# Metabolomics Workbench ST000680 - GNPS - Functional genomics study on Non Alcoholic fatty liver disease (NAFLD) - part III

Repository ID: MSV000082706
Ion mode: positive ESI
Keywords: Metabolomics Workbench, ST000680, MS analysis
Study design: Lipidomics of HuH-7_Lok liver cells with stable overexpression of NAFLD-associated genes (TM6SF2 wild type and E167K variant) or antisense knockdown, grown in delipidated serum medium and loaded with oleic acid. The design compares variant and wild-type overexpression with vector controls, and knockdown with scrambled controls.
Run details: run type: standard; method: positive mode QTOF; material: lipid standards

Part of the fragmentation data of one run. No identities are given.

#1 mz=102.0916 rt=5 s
60.045: 999
102.089: 960
60.082: 189

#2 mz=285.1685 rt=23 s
202.962: 999
134.998: 827
203.058: 769
120.962: 412
203.095: 309
155.026: 291
142.081: 238
225.043: 206
229.099: 198
224.058: 185
203.025: 176
267.166: 152
120.982: 132
201.117: 107

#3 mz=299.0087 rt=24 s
135.001: 999
299.008: 606
187.002: 372
130.938: 250
217.075: 170
243.067: 159
217.095: 94
217.112: 89
217.062: 54
151.029: 52
104.991: 47
221.054: 45
153.009: 45
217.033: 45

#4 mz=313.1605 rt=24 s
149.023: 999
252.983: 640
91.055: 559
269.033: 522
205.086: 393
88.977: 260
105.028: 222
226.985: 186
187.033: 146
231.057: 140
231.098: 62
148.998: 58
231.067: 51
175.145: 45

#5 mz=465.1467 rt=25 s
301.141: 999
186.995: 174
465.145: 156
104.992: 57

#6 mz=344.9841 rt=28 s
344.984: 999
262.982: 904
328.080: 605
104.992: 217
285.062: 91
327.082: 78
285.169: 76
328.016: 51
328.146: 43
181.014: 38
98.984: 37

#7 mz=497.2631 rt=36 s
111.092: 999
497.257: 851
377.130: 270
437.147: 162
376.832: 123
256.960: 113
111.053: 104
332.924: 74
437.066: 74
374.954: 68
478.843: 62
410.919: 57
392.862: 56
387.187: 55

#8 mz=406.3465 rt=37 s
406.350: 999
389.187: 656
121.068: 96
105.071: 85
106.073: 60
122.071: 47
147.066: 40
269.126: 34
256.262: 33
107.081: 30
285.970: 28
282.100: 27
176.124: 27

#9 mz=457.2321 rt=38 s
457.227: 999
71.062: 747
440.214: 37
422.378: 36
88.115: 33

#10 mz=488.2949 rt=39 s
488.296: 999
74.098: 147
415.215: 67
102.127: 62
119.088: 25
427.994: 15
453.355: 14
215.128: 13
387.167: 11
383.855: 11
471.325: 8
471.175: 8

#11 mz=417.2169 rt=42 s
417.221: 999
119.087: 285
120.089: 256
283.148: 61
139.119: 55
121.095: 53
335.117: 53
135.075: 50
258.962: 47
252.949: 46
372.851: 42
372.900: 42
297.128: 37
278.295: 36

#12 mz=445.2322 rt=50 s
445.229: 999
59.063: 253
362.920: 101
296.998: 86
322.902: 83
301.144: 72
338.911: 49
167.078: 34
278.945: 33
268.903: 33
128.956: 30
401.074: 27
382.903: 26
280.989: 22

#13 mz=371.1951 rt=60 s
371.197: 999
59.063: 666
129.055: 119
268.976: 60
354.230: 47
268.265: 41
88.114: 30

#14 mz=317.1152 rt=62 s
317.116: 999
256.963: 968
282.248: 114
300.263: 92
98.976: 86
257.963: 78
214.950: 74
216.952: 67
264.242: 51
300.140: 51
59.064: 45
88.114: 45
257.254: 43
257.028: 42

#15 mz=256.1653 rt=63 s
163.075: 999
256.169: 987
239.154: 919
239.124: 816
239.142: 555
154.980: 496
105.033: 378
133.085: 360
214.149: 355
127.082: 234
59.062: 213
77.044: 213
113.952: 185
196.009: 146

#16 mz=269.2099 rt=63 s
252.176: 999
251.199: 700
186.996: 272
252.233: 263
233.190: 202
233.214: 202
227.150: 200
109.108: 173
251.215: 157
128.954: 150
210.178: 144
205.196: 142
162.933: 127
123.035: 110

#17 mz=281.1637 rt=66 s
151.028: 999
150.027: 780
149.023: 548
281.164: 297
207.090: 195
206.088: 88
205.085: 45

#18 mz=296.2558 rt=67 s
149.023: 999
279.160: 208
205.085: 178
296.256: 106

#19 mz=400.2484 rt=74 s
400.250: 999
88.113: 847
383.281: 176
339.971: 172
271.149: 138
311.296: 96
382.316: 94
383.344: 79
165.090: 74
341.088: 63
365.196: 53
363.906: 47
192.876: 43
337.966: 43

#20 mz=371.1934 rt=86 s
59.062: 999
129.054: 187
355.067: 109
268.980: 99
259.200: 90
355.211: 88
268.270: 88
266.998: 87
101.061: 81
326.939: 81
111.044: 78
147.062: 57
354.184: 50
166.948: 46

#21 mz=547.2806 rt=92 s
547.281: 999
530.373: 132
59.063: 103
404.230: 34
292.232: 33
485.036: 31
424.913: 24
269.206: 21
484.897: 20
269.140: 20
247.188: 20
424.988: 19
133.083: 19
248.203: 18

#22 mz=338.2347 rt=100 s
59.063: 999
60.066: 191
60.084: 119
280.091: 53
149.023: 51
321.234: 43

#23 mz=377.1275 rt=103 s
256.964: 999
377.126: 333
261.043: 138
217.055: 90
317.025: 73
316.986: 53
214.954: 42

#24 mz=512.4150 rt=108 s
512.414: 999
184.073: 288
327.199: 218
495.386: 161
185.075: 119
186.077: 103
133.086: 62
494.346: 45
327.293: 29
177.112: 26
89.061: 23
477.230: 16
125.000: 13

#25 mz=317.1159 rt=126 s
317.115: 999
256.964: 656
282.250: 99
264.233: 38
257.021: 38
257.134: 38
196.946: 33
98.977: 30
281.179: 30
257.967: 28
88.113: 28

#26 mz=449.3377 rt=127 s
59.062: 999
389.344: 151
368.335: 110
129.057: 43

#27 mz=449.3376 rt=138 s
449.338: 999
59.063: 361
368.344: 59
386.989: 32
171.147: 28
386.913: 27
389.018: 20
88.112: 18
286.979: 17
286.240: 17

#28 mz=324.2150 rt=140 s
324.218: 999
279.158: 394
149.022: 371
205.089: 240
289.163: 89
279.089: 57
307.256: 53
307.178: 51
307.240: 44
223.141: 42
222.886: 30
307.200: 28
101.062: 25
241.994: 25

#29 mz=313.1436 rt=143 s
149.022: 999
91.055: 732
313.148: 679
205.087: 259
239.071: 46
271.950: 44

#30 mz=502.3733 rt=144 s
502.371: 999
485.352: 734
88.110: 107
291.224: 103
359.191: 96
359.217: 91
420.975: 73
121.067: 68
467.370: 55
165.092: 50
439.969: 42
467.308: 33
467.335: 33
400.919: 30

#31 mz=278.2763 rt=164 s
149.023: 999
205.086: 367
158.012: 238
98.975: 98
218.037: 48

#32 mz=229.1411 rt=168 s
229.140: 999
187.148: 584
211.135: 451
127.085: 324
129.053: 247
127.952: 246
171.107: 244
91.056: 237
187.104: 170
212.098: 170
170.076: 162
168.974: 121
166.097: 120
85.064: 115

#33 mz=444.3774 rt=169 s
444.371: 999
59.064: 259
427.371: 218
427.338: 183
301.137: 166
88.115: 99
391.319: 95
185.123: 88
324.227: 69
409.268: 58
132.135: 55
399.881: 38
384.232: 38
315.183: 34

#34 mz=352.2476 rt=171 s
74.098: 999
352.247: 931
279.098: 83
258.166: 60
335.212: 57
335.231: 53
335.295: 46
289.914: 41

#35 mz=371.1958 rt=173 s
371.197: 999
59.063: 814
129.054: 163
259.188: 107
268.973: 85
268.265: 66
353.308: 60
128.956: 57
355.077: 57
354.344: 56
88.111: 53
354.230: 50
266.996: 49
147.065: 49

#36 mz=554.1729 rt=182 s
371.101: 999
355.070: 579
554.175: 331
223.063: 205
281.051: 167
266.999: 156
537.153: 107
207.032: 82
519.134: 55
297.082: 45

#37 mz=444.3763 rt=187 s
444.377: 999
59.063: 212
427.380: 185
185.116: 124
88.114: 54
301.142: 47
132.136: 45
427.331: 44
139.109: 30
102.128: 18
427.359: 15
149.021: 13
324.235: 13

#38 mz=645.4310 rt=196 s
301.141: 999
645.437: 301
367.283: 153
525.254: 73
451.201: 52
541.223: 46
460.279: 44

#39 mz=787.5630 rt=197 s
787.567: 999
443.270: 461
727.540: 266
309.210: 209
653.500: 205
727.517: 126
725.818: 54
635.518: 51
309.231: 47
770.555: 37
383.240: 26
397.282: 23

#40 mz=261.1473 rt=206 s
98.977: 999
159.994: 597
226.156: 395
140.997: 311
244.127: 246
201.021: 223
160.017: 133
140.004: 124
158.991: 99
160.033: 66
88.113: 49

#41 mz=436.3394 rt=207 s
436.338: 999
391.285: 377
377.126: 342
149.025: 330
419.361: 195
113.131: 81
167.034: 72
217.054: 70
401.293: 57
261.032: 46
395.299: 19
383.338: 19

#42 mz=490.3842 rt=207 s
490.388: 999
100.114: 517
318.120: 107
205.989: 67
317.106: 60
473.256: 58
455.348: 43
455.368: 29
170.090: 26
149.020: 24
83.086: 24
318.948: 24
252.985: 21

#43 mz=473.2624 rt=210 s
473.264: 999
413.265: 601
59.063: 127
414.272: 99
415.272: 53
301.136: 48
88.114: 30

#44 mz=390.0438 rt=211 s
372.312: 999
373.317: 572
355.290: 488
149.021: 429
329.984: 269
373.299: 250
239.075: 229
373.332: 214
348.988: 207
372.327: 196
161.135: 188
279.151: 185
355.258: 139
141.096: 132

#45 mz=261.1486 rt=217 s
98.976: 999
139.999: 348
160.034: 297
158.995: 272
99.977: 255
141.033: 233
159.999: 223
99.986: 215
261.146: 182
141.008: 140
159.033: 111
244.160: 92
201.056: 83

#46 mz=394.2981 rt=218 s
394.302: 999
151.031: 168
150.025: 157
149.024: 116
152.029: 82
377.309: 77
169.038: 50
116.144: 39
335.129: 37
281.158: 32
113.131: 25
280.154: 20
168.042: 19
317.198: 17

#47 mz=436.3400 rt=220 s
436.346: 999
391.286: 495
149.022: 381
377.123: 144
261.154: 76
279.161: 69
167.035: 61
261.044: 53
395.308: 52
419.361: 47
217.054: 34
419.390: 33
395.097: 32
316.073: 23

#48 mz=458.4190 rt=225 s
88.113: 999
458.418: 670
441.326: 522
398.298: 421
153.019: 248
423.313: 185
441.260: 158
315.184: 156
441.306: 123
209.116: 97
376.206: 81
301.140: 72
271.146: 69
133.085: 67

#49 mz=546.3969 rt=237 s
546.392: 999
529.368: 203
403.227: 76
291.225: 30
511.402: 21
133.088: 21
247.201: 19
335.255: 15
427.298: 15
301.147: 12
511.431: 11
121.065: 10
502.178: 9
291.241: 8

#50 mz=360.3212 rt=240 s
360.324: 999
163.075: 468
301.138: 214
343.151: 122
105.035: 119
214.955: 61
343.101: 34
240.988: 26
257.003: 24
196.944: 24
325.160: 24
343.286: 19

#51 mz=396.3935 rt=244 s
396.395: 999
59.063: 740
118.121: 67
295.195: 66
338.341: 55
378.233: 43
379.327: 34
351.361: 33

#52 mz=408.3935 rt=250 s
149.023: 999
391.283: 700
167.034: 156
279.159: 117

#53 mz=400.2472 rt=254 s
88.113: 999
400.247: 748
382.313: 181
311.293: 118
383.343: 108
175.016: 100
235.936: 80
365.338: 78
365.182: 78
383.238: 68
256.972: 65
339.970: 64
382.334: 57
253.224: 55

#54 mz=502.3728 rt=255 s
502.374: 999
485.341: 443
359.207: 139
291.230: 63
111.092: 55
485.403: 37
112.098: 35
467.271: 34
467.385: 32
247.218: 31
88.114: 30
467.427: 28
382.268: 27
467.360: 26

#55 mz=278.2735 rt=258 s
149.023: 999
205.086: 332
158.013: 171
98.975: 63

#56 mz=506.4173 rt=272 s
506.419: 999
88.113: 581
489.313: 233
377.188: 85
433.248: 61
116.146: 38

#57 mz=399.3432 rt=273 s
338.967: 999
255.194: 297
256.966: 211
381.325: 195
175.019: 185
199.065: 173
59.062: 165
299.154: 153
339.019: 147
381.339: 117
299.169: 109
317.113: 102
111.043: 90
364.247: 87

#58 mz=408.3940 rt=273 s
149.023: 999
391.282: 968
167.032: 153
279.159: 121
261.148: 48
113.132: 44

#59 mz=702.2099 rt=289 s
702.211: 999
371.101: 406
355.069: 352
445.120: 306
429.087: 285
341.018: 157
667.177: 120
281.051: 98
223.063: 86
297.082: 63
266.997: 58
207.033: 25
315.092: 22
519.138: 20

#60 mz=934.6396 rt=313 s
934.636: 999
749.424: 191
693.361: 114
527.298: 82
637.297: 72
731.413: 70
805.486: 61
581.236: 48
471.236: 45
675.351: 44
415.175: 38
619.288: 27
861.551: 23
563.224: 22
